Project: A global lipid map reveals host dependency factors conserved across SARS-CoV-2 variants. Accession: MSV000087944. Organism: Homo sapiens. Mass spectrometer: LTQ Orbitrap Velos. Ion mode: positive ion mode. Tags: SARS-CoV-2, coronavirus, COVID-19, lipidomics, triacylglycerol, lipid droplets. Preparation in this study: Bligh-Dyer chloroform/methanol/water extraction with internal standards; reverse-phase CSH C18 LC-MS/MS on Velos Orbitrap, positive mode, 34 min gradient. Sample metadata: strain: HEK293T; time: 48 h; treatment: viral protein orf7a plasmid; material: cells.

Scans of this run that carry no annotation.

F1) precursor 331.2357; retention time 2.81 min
256.244; 10 | 199.122; 22 | 187.210; 12 | 185.108; 100

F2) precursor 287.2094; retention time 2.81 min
269.244; 26 | 255.192; 100 | 239.998; 7 | 231.112; 12 | 227.175; 11 | 226.225; 8 | 213.186; 6 | 188.122; 12 | 177.167; 18 | 155.154; 16 | 138.942; 9 | 113.010; 5

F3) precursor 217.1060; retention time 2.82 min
200.217; 7 | 199.158; 60 | 173.102; 100 | 158.011; 7 | 155.189; 52 | 112.153; 5 | 111.097; 6 | 89.103; 9

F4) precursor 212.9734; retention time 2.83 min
199.814; 100 | 164.911; 91 | 163.009; 93 | 133.064; 86 | 111.006; 92 | 108.901; 86

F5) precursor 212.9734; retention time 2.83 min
149.102; 19 | 145.041; 100 | 141.059; 7 | 131.092; 7 | 127.142; 33 | 126.103; 39 | 114.020; 31 | 86.119; 96

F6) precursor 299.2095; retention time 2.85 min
282.290; 13 | 281.212; 14 | 271.196; 5 | 267.314; 15 | 256.214; 15 | 225.158; 5 | 224.251; 5 | 198.138; 100 | 184.170; 7 | 155.173; 16 | 100.060; 5

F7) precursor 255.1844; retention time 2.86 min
237.225; 100 | 228.221; 7 | 191.158; 9 | 186.967; 58 | 177.172; 8 | 172.993; 19 | 154.995; 20 | 137.032; 11 | 125.023; 21 | 97.082; 6

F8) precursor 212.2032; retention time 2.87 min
195.186; 100 | 194.152; 49 | 178.225; 10 | 166.088; 14 | 152.127; 73 | 142.151; 18 | 136.091; 7 | 86.111; 78 | 71.076; 24

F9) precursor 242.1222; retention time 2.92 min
225.123; 100 | 224.274; 81 | 212.267; 37 | 209.254; 9 | 206.222; 38 | 199.171; 20 | 198.221; 20 | 168.131; 30 | 137.047; 30 | 123.111; 5

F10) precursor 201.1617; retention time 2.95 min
201.161; 100 | 161.065; 5 | 158.989; 4 | 116.071; 35

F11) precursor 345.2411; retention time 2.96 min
345.240; 38 | 327.706; 6 | 285.316; 6 | 284.260; 100 | 275.853; 6 | 262.983; 24 | 240.965; 6 | 203.166; 45 | 202.165; 39 | 201.163; 23 | 200.149; 16 | 199.147; 6 | 177.176; 6 | 168.194; 6 | 159.918; 6 | 155.071; 6 | 130.088; 5 | 128.954; 9 | 120.929; 5 | 117.074; 14 | 116.071; 19 | 107.997; 5 | 104.993; 59

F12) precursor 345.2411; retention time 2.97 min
328.313; 5 | 284.349; 100 | 263.099; 19 | 203.236; 30 | 201.170; 27 | 200.247; 5 | 199.250; 4
